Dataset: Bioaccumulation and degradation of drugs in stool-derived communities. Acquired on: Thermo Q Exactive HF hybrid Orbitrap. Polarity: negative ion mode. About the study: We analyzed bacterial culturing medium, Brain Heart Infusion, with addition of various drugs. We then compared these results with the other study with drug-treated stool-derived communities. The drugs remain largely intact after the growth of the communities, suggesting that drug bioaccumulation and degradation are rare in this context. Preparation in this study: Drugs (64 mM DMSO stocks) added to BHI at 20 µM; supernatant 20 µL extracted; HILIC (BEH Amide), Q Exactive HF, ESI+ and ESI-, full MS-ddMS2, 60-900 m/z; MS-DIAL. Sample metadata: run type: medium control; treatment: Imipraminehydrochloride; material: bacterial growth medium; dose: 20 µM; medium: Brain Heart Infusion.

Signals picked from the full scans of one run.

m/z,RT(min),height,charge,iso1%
426.150,1.89,5.5e5,1,24
551.215,1.89,4.3e5,1,35
209.049,1.89,4.1e5,-,-
348.133,1.89,4.0e5,1,19
519.210,1.89,3.5e5,-,-
375.152,1.89,3.4e5,-,-
419.113,1.89,2.1e5,-,-
135.970,1.89,2.1e5,-,-
514.198,1.89,2.0e5,-,-
376.224,1.89,1.6e5,-,-
396.118,1.89,1.5e5,-,-
265.066,1.89,1.5e5,-,-
326.091,1.89,1.4e5,-,-
352.152,1.89,1.3e5,-,-
232.083,1.89,1.3e5,-,-
336.120,1.90,1.2e6,1,17
68.995,1.90,9.1e5,-,-
124.062,1.90,8.4e5,-,-
588.269,1.90,6.0e5,1,33
373.034,1.90,3.9e5,-,-
584.368,1.90,2.9e5,-,-
303.120,1.90,1.7e5,-,-
459.156,1.90,1.6e5,-,-
614.283,1.90,1.5e5,-,-
267.010,1.90,1.5e5,-,-
504.166,1.90,1.3e5,-,-
518.226,1.91,5.1e5,1,25
323.106,1.91,1.6e5,-,-
427.138,1.91,5.9e5,-,-
271.145,1.91,5.5e5,1,17
175.024,1.91,3.9e5,-,-
191.019,1.92,1.3e6,1,7
472.194,1.92,6.4e5,1,25
303.060,1.92,4.9e5,-,-
441.199,1.92,4.0e5,1,24
311.065,1.92,3.8e5,-,-
108.019,1.92,3.8e5,-,-
132.056,1.92,3.7e5,-,-
327.029,1.92,3.4e5,-,-
113.803,1.92,2.9e5,-,-
397.209,1.92,2.8e5,-,-
566.284,1.92,2.7e5,-,-
385.148,1.92,2.3e5,-,-
113.806,1.92,2.2e5,-,-
214.022,1.92,2.1e5,-,-
477.197,1.92,2.0e5,-,-
370.198,1.92,1.9e5,-,-
209.012,1.92,1.9e5,-,-
167.001,1.92,1.9e5,-,-
325.081,1.92,1.8e5,-,-
479.062,1.92,1.6e5,-,-
271.111,1.92,1.6e5,-,-
402.152,1.92,1.6e5,-,-
281.025,1.92,1.5e5,-,-
386.172,1.92,1.4e5,-,-
430.183,1.92,1.4e5,-,-
299.016,1.92,1.4e5,-,-
590.226,1.92,1.3e5,-,-
385.125,1.92,1.3e5,-,-
265.019,1.93,1.4e6,-,-
152.986,1.93,1.2e6,-,-
263.081,1.93,1.2e6,1,14
361.162,1.93,1.1e6,1,14
228.101,1.93,8.2e5,-,-
429.145,1.93,7.8e5,1,21
152.023,1.93,7.0e5,-,-
157.036,1.93,6.7e5,-,-
172.097,1.93,6.5e5,-,-
200.092,1.93,6.2e5,-,-
353.068,1.93,5.4e5,-,-
174.040,1.93,4.6e5,-,-
296.957,1.93,3.4e5,-,-
285.084,1.93,2.9e5,-,-
82.953,1.93,2.8e5,-,-
404.183,1.93,2.4e5,-,-
505.267,1.93,2.3e5,-,-
552.199,1.93,2.3e5,-,-
228.069,1.93,2.0e5,-,-
331.023,1.93,1.8e5,-,-
84.950,1.93,1.7e5,-,-
226.145,1.93,1.6e5,-,-
262.120,1.93,1.5e5,-,-
401.119,1.93,1.5e5,-,-
328.115,1.93,1.5e5,-,-
466.149,1.94,5.3e5,1,25
425.205,1.94,3.5e5,-,-
477.247,1.94,2.1e5,-,-
248.080,1.94,1.9e5,-,-
194.012,1.94,1.9e5,-,-
416.204,1.94,1.9e5,-,-
204.070,1.94,1.6e5,-,-
180.033,1.94,1.4e5,-,-
498.290,1.94,1.4e5,-,-
429.200,1.94,3.2e5,-,-
295.091,1.94,2.1e5,-,-
572.273,1.94,1.9e5,-,-
521.226,1.94,1.7e5,-,-
351.093,1.94,1.5e5,-,-
116.071,1.95,8.0e5,-,-
61.987,1.95,5.8e5,-,-
629.237,1.95,4.5e5,1,47
293.115,1.95,4.3e5,-,-
386.157,1.95,3.5e5,-,-
428.108,1.95,1.3e5,-,-
201.088,1.96,1.2e6,-,-
188.092,1.96,6.1e5,1,12
494.178,1.96,3.4e5,-,-
131.034,1.96,2.7e5,-,-
315.081,1.96,2.6e5,-,-
390.240,1.96,2.4e5,-,-
426.236,1.96,1.5e5,-,-
350.092,1.96,1.5e5,-,-
154.980,1.96,3.7e5,-,-
570.352,1.96,2.7e5,1,43
113.008,1.96,2.3e5,-,-
173.072,1.96,2.2e5,-,-
323.092,1.96,2.0e5,-,-
252.948,1.96,1.9e5,-,-
473.278,1.96,1.3e5,-,-
215.049,1.96,1.3e5,-,-
61.987,1.97,5.4e5,-,-
290.071,1.97,3.7e5,-,-
311.140,1.97,3.6e5,-,-
185.056,1.97,2.3e5,-,-
181.098,1.97,1.9e5,-,-
257.089,1.97,1.8e5,-,-
381.152,1.97,1.4e5,-,-
181.017,1.97,1.4e5,-,-
163.061,1.97,1.4e5,-,-
209.066,1.97,1.3e5,-,-
237.161,1.97,1.3e5,-,-
225.062,1.98,1.2e6,1,9
255.072,1.98,1.2e6,1,11
378.217,1.98,2.4e5,-,-
393.098,1.98,2.0e5,-,-
182.068,1.98,1.6e5,-,-
149.045,1.98,1.6e5,-,-
271.130,1.98,1.3e5,-,-
158.045,1.99,1.2e6,1,7
313.114,1.99,9.2e5,-,-
338.110,1.99,8.0e5,1,14
202.072,1.99,5.5e5,-,-
242.052,1.99,5.1e5,-,-
213.034,1.99,3.5e5,-,-
439.293,1.99,2.9e5,1,30
522.304,1.99,2.9e5,1,20
477.247,1.99,2.8e5,1,20
198.077,1.99,2.7e5,-,-
114.055,1.99,2.6e5,-,-
143.034,1.99,2.2e5,-,-
269.088,1.99,1.5e5,-,-
189.040,1.99,1.4e5,-,-
554.272,1.99,1.4e5,-,-
241.083,1.99,1.1e6,1,11
456.233,1.99,4.6e5,1,22
285.113,1.99,4.5e5,-,-
219.077,1.99,3.7e5,-,-
283.120,1.99,3.4e5,-,-
71.013,1.99,3.2e5,-,-
363.129,1.99,3.2e5,-,-
296.100,1.99,2.5e5,-,-
325.152,1.99,2.4e5,-,-
312.132,1.99,2.4e5,-,-
250.133,1.99,2.3e5,-,-
275.071,1.99,2.2e5,-,-
98.035,1.99,2.0e5,-,-
123.056,1.99,2.0e5,-,-
157.014,1.99,2.0e5,-,-
62.285,1.99,1.9e5,-,-
349.061,1.99,1.8e5,-,-
62.283,1.99,1.8e5,-,-
405.236,1.99,1.7e5,-,-
275.059,1.99,1.7e5,-,-
187.018,1.99,1.5e5,-,-
431.192,1.99,1.4e5,1,36
94.980,2.00,1.1e6,-,-
184.072,2.00,8.5e5,-,-
298.130,2.00,4.4e5,-,-
367.105,2.00,4.1e5,1,14
368.194,2.00,3.7e5,1,26
414.200,2.00,3.2e5,-,-
275.045,2.00,2.2e5,-,-
404.171,2.00,2.0e5,-,-
590.251,2.00,1.7e5,-,-
169.098,2.00,1.6e5,-,-
258.052,2.00,1.5e5,-,-
287.110,2.00,1.4e5,-,-
271.145,2.00,1.3e5,-,-
493.315,2.01,2.7e5,1,49
530.239,2.01,2.2e5,1,30
388.209,2.01,2.2e5,-,-
248.024,2.01,2.1e5,-,-
411.108,2.01,2.0e5,-,-
399.225,2.01,1.4e5,-,-
625.303,2.01,5.3e5,1,29
198.088,2.01,2.2e5,-,-
468.247,2.01,2.0e5,-,-
306.157,2.02,7.2e5,1,18
299.034,2.02,2.5e5,-,-
352.163,2.02,1.9e5,-,-
78.780,2.02,1.4e5,-,-
214.083,2.03,1.4e6,-,-
279.148,2.03,4.1e5,1,14
60.793,2.03,3.9e5,-,-
458.263,2.03,3.8e5,1,23
343.097,2.03,3.7e5,-,-
372.157,2.03,3.5e5,1,22
60.792,2.03,3.5e5,-,-
354.141,2.03,2.6e5,-,-
306.167,2.03,2.6e5,-,-
244.169,2.03,2.5e5,-,-
311.159,2.03,2.3e5,-,-
406.235,2.03,2.0e5,-,-
199.181,2.03,2.0e5,-,-
418.256,2.03,1.5e5,-,-
690.384,2.04,2.3e5,-,-
195.114,2.04,1.7e5,-,-
450.236,2.04,1.4e5,-,-
507.319,2.04,1.3e5,-,-
340.224,2.04,1.3e6,1,18
316.167,2.04,7.6e5,-,-
346.141,2.04,4.1e5,1,30
582.315,2.04,3.8e5,1,28
538.362,2.04,1.3e5,-,-
230.103,2.05,1.5e6,1,11
376.225,2.05,6.9e5,1,35
247.039,2.05,3.9e5,-,-
212.093,2.05,2.6e5,-,-
399.262,2.05,2.5e5,-,-
558.258,2.05,1.4e5,-,-
443.204,2.05,1.3e5,-,-
887.469,2.06,7.7e5,1,57
118.050,2.06,4.6e5,-,-
229.119,2.06,4.5e5,-,-
329.126,2.06,3.9e5,-,-
344.097,2.06,2.7e5,1,20
390.168,2.06,2.6e5,-,-
333.131,2.06,1.9e5,-,-
333.029,2.06,1.5e5,-,-
192.077,2.07,6.8e5,-,-
266.115,2.07,6.1e5,1,9
235.120,2.07,5.3e5,-,-
216.930,2.07,3.2e5,-,-
268.032,2.07,2.2e5,-,-
496.315,2.07,2.1e5,-,-
439.140,2.07,1.7e5,-,-
113.008,2.07,1.3e5,-,-
226.862,2.07,1.4e6,-,-
231.932,2.07,8.8e5,-,-
144.909,2.07,8.0e5,-,-
246.848,2.07,2.9e5,-,-
523.124,2.07,2.3e5,-,-
225.865,2.07,2.3e5,-,-
143.901,2.07,1.5e5,-,-
79.956,2.07,1.4e5,-,-
324.791,2.07,1.3e5,-,-
467.080,2.08,1.0e6,1,18
412.209,2.08,5.0e5,1,22
240.099,2.08,4.5e5,-,-
80.964,2.08,2.7e5,-,-
352.163,2.08,2.3e5,-,-
187.941,2.08,1.8e5,-,-
125.024,2.08,1.7e5,-,-
373.069,2.09,1.4e6,1,14
519.159,2.09,1.2e6,1,25
267.092,2.09,7.6e5,-,-
322.072,2.09,6.6e5,1,13
165.076,2.09,6.1e5,-,-
295.053,2.09,4.2e5,-,-
211.082,2.09,3.4e5,-,-
421.137,2.09,3.3e5,-,-
575.204,2.09,2.9e5,1,25
145.991,2.09,2.0e5,-,-
332.114,2.09,1.9e5,-,-
358.083,2.09,1.9e5,-,-
313.098,2.09,1.3e5,-,-
316.167,2.09,1.2e6,1,20
173.056,2.09,1.2e6,1,7
113.035,2.09,7.8e5,-,-
634.326,2.09,7.8e5,1,35
537.239,2.09,3.2e5,1,22
143.045,2.09,3.1e5,-,-
487.187,2.09,1.9e5,-,-
215.086,2.09,1.8e5,-,-
588.308,2.09,1.6e5,1,37
391.220,2.09,1.4e5,-,-
297.049,2.09,1.4e5,-,-
279.070,2.09,1.3e5,-,-
509.237,2.10,4.9e5,1,26
442.218,2.10,4.6e5,1,18
404.113,2.10,3.5e5,-,-
391.149,2.10,2.6e5,-,-
364.201,2.10,2.5e5,-,-
539.267,2.10,2.2e5,1,33
527.157,2.10,2.1e5,-,-
763.372,2.10,2.0e5,1,51
685.361,2.10,1.7e5,-,-
359.108,2.10,1.5e5,-,-
191.002,2.10,1.4e5,-,-
375.121,2.11,2.8e5,-,-
303.050,2.11,1.9e5,-,-
498.257,2.11,1.6e5,-,-
413.277,2.11,1.5e5,-,-
521.211,2.11,1.3e5,-,-
441.236,2.12,1.1e6,1,22
245.114,2.12,8.4e5,1,14
61.987,2.12,5.1e5,-,-
493.188,2.12,3.1e5,-,-
246.098,2.12,2.7e5,-,-
264.076,2.12,2.3e5,-,-
477.212,2.12,1.7e5,-,-
443.178,2.12,1.6e5,-,-
558.225,2.12,1.6e5,-,-
188.035,2.12,1.5e5,-,-
135.030,2.12,1.4e5,-,-
125.035,2.12,1.3e5,-,-
259.130,2.12,8.0e5,1,14
261.055,2.12,7.5e5,1,10
234.101,2.12,7.0e5,-,-
671.306,2.12,3.6e5,1,30
153.066,2.12,3.5e5,-,-
211.028,2.12,3.0e5,-,-
100.003,2.12,2.6e5,-,-
281.125,2.12,2.3e5,-,-
454.232,2.12,2.0e5,-,-
139.984,2.13,1.1e6,-,-
342.167,2.13,1.0e6,1,16
378.143,2.13,5.7e5,1,14
358.181,2.13,4.3e5,1,21
412.134,2.13,3.5e5,1,20
385.246,2.13,2.2e5,-,-
429.218,2.13,2.0e5,1,34
361.137,2.13,1.9e5,-,-
392.220,2.13,1.8e5,-,-
587.330,2.13,1.6e5,-,-
692.400,2.13,1.5e5,-,-
445.246,2.13,1.3e5,-,-
314.184,2.14,1.3e6,1,11
264.088,2.14,4.7e5,-,-
203.067,2.14,2.8e5,-,-
348.193,2.14,2.4e5,-,-
440.201,2.14,1.8e5,-,-
324.094,2.14,1.3e5,-,-
295.112,2.14,8.5e5,1,16
219.008,2.14,4.5e5,-,-
526.234,2.14,3.3e5,-,-
322.131,2.14,3.2e5,1,30
415.220,2.14,1.8e5,-,-
302.162,2.14,1.7e5,-,-
362.209,2.14,1.5e5,-,-
128.959,2.14,1.5e5,-,-
195.113,2.15,1.8e5,-,-
317.135,2.15,1.7e5,-,-
678.384,2.15,1.4e5,-,-
344.146,2.16,8.1e5,1,15
296.100,2.16,6.8e5,-,-
302.151,2.16,6.3e5,-,-
424.184,2.16,4.6e5,-,-
233.043,2.16,3.8e5,-,-
333.029,2.16,2.7e5,-,-
367.163,2.16,2.6e5,-,-
536.262,2.16,2.1e5,-,-
280.083,2.16,1.8e5,-,-
309.121,2.16,1.3e5,-,-
437.277,2.17,1.1e6,1,25
68.995,2.17,8.8e5,-,-
234.101,2.17,5.8e5,-,-
428.202,2.17,3.2e5,-,-
477.272,2.17,2.9e5,-,-
522.330,2.17,2.5e5,-,-
215.140,2.17,2.4e5,-,-
603.265,2.17,2.3e5,-,-
552.268,2.17,2.0e5,-,-
470.215,2.17,1.4e5,-,-
535.278,2.17,1.3e5,-,-
360.195,2.17,5.3e5,-,-
343.149,2.17,2.4e5,-,-
579.352,2.17,2.2e5,-,-
383.194,2.17,2.1e5,-,-
399.262,2.17,1.8e5,-,-
463.269,2.17,1.7e5,-,-
431.231,2.17,1.6e5,-,-
151.060,2.18,5.1e5,-,-
197.066,2.18,3.9e5,-,-
228.088,2.18,3.7e5,-,-
396.171,2.18,3.5e5,-,-
219.089,2.18,2.4e5,-,-
259.816,2.19,1.5e6,-,-
215.868,2.19,4.4e5,-,-
181.837,2.19,3.7e5,-,-
255.065,2.19,1.8e5,-,-
193.815,2.19,7.3e5,-,-
209.833,2.19,4.8e5,-,-
486.203,2.19,4.4e5,-,-
330.167,2.19,3.9e5,-,-
205.073,2.19,3.8e5,-,-
258.819,2.19,3.5e5,-,-
253.827,2.19,3.3e5,-,-
133.015,2.19,3.3e5,-,-
412.173,2.19,3.1e5,-,-
